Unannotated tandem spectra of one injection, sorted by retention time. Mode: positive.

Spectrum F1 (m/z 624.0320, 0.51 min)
393.9691/5%
477.9885/6%
540.0053/14%
558.0172/5%
622.0284/100%

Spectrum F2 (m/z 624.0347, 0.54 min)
477.9897/6%
540.0059/12%
558.0165/4%
622.0292/100%

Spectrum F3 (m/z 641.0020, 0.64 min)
143.9834/20%
177.1621/19%
191.9628/26%
204.0900/17%
239.0751/18%
299.0052/23%
301.1297/18%
313.2038/17%
331.1556/24%
355.9506/19%
358.2532/31%
359.2513/18%
381.1982/26%
405.7517/22%
446.8169/29%
455.9981/21%
461.1144/21%
471.1695/17%
473.2471/21%
480.0038/22%
487.1198/26%
498.0074/20%
505.5367/19%
517.0291/19%
520.0211/19%
523.0034/19%
523.7355/19%
539.9897/18%
557.9343/21%
568.3636/20%
582.0083/32%
602.0220/100%
602.1025/21%
603.0233/36%
604.1528/22%
629.9207/21%

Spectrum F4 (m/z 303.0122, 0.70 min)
107.0594/13%
108.0677/32%
157.0748/6%
158.0702/5%
159.0786/8%
168.0561/4%
169.0623/8%
170.0681/10%
184.0736/4%
185.0810/67%
186.0893/100%
187.0936/17%
204.0299/27%
205.0324/6%
206.0304/6%
219.0455/10%
221.0594/57%
222.0596/14%
223.0535/31%

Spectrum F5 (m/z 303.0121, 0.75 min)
107.0602/8%
108.0678/26%
109.0711/6%
142.0514/8%
159.0798/7%
169.0622/8%
170.0700/12%
185.0816/51%
186.0886/100%
187.0913/23%
204.0305/11%
205.0348/5%
206.0274/6%
220.0456/4%
221.0581/48%
222.0616/12%
223.0563/41%

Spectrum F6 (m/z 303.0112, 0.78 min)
107.0600/24%
108.0677/24%
159.0791/8%
168.0544/7%
169.0625/16%
170.0663/5%
185.0819/42%
186.0894/100%
187.0921/22%
204.0320/13%
205.0353/7%
206.0281/8%
219.0425/13%
221.0571/56%
222.0619/9%
223.0548/24%

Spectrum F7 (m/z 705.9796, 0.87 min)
221.0638/6%
288.9313/7%
294.8471/8%
330.8445/8%
335.1735/10%
355.1860/9%
375.2219/8%
393.9668/6%
414.0863/8%
417.0768/6%
436.3038/7%
452.8667/6%
485.1520/7%
490.9925/6%
519.7808/7%
526.8790/6%
568.3115/9%
582.0204/6%
598.8779/7%
602.0189/11%
602.0255/18%
612.0395/7%
614.9739/6%
622.0295/8%
623.0201/11%
624.0276/7%
643.6190/7%
644.0114/100%
644.1245/13%
645.0134/10%
646.0069/6%
646.0468/8%
669.2291/6%
685.9736/12%
689.9894/9%
705.9807/11%

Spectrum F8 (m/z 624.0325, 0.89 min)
477.9878/6%
540.0051/12%
622.0291/100%

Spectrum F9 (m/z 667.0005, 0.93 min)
175.0281/5%
204.8916/5%
248.9799/7%
308.8988/7%
310.9634/7%
331.1555/5%
331.9623/5%
337.1983/5%
339.1906/7%
341.2804/6%
374.1369/8%
387.2491/5%
394.0023/5%
416.9550/6%
440.8671/5%
441.1209/5%
456.0108/6%
457.9825/6%
458.0335/5%
459.2595/7%
462.0112/6%
475.9951/5%
491.0762/5%
501.2909/7%
506.0463/5%
540.0043/11%
542.7839/6%
571.2295/6%
595.6281/5%
602.0452/12%
622.0237/100%
622.1323/5%
623.0341/19%
624.0327/11%
639.5056/6%
659.9440/5%

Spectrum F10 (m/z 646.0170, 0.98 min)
144.0502/9%
221.0638/11%
258.0566/11%
259.9055/12%
277.1108/11%
277.2465/8%
290.9350/10%
295.1851/9%
319.1487/9%
321.8924/11%
335.1537/11%
337.1034/9%
337.1983/8%
349.9272/8%
351.9604/10%
355.1935/8%
359.2584/10%
366.2280/8%
390.0313/11%
392.2524/11%
401.2558/8%
405.0913/8%
410.8164/11%
421.2032/8%
437.3175/10%
451.2058/9%
477.0991/9%
482.8518/9%
491.0013/8%
504.7905/9%
575.3987/8%
597.1183/9%
598.4304/9%
601.0427/11%
644.0074/100%
646.0118/18%

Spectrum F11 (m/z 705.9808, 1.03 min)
174.1299/7%
215.1459/7%
287.1063/14%
305.9538/6%
310.9144/6%
313.2108/7%
326.8722/6%
346.9034/6%
357.2118/7%
366.0150/11%
373.9139/7%
393.2609/7%
411.0703/6%
454.2043/6%
457.9952/7%
465.4141/7%
490.7283/10%
499.0947/7%
517.9515/9%
518.0013/7%
535.1743/6%
564.4796/7%
589.3912/7%
591.9710/6%
602.0221/13%
615.0380/7%
620.3190/8%
622.1025/8%
643.8660/11%
644.0069/100%
644.1284/7%
645.0256/22%
645.5013/9%
646.1125/7%
687.9629/6%
705.9713/37%

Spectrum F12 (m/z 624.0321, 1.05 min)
477.9885/5%
540.0045/13%
558.0160/4%
622.0292/100%

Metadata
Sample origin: Homo sapiens
Acquired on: maXis
Sample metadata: a blank or control run
This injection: method: C18 LC-MS/MS, positive mode, maXis; material: stool; clinical group: inflammatory bowel disease
Dataset: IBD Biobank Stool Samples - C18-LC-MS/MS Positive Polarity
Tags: Human, IBD, Stool
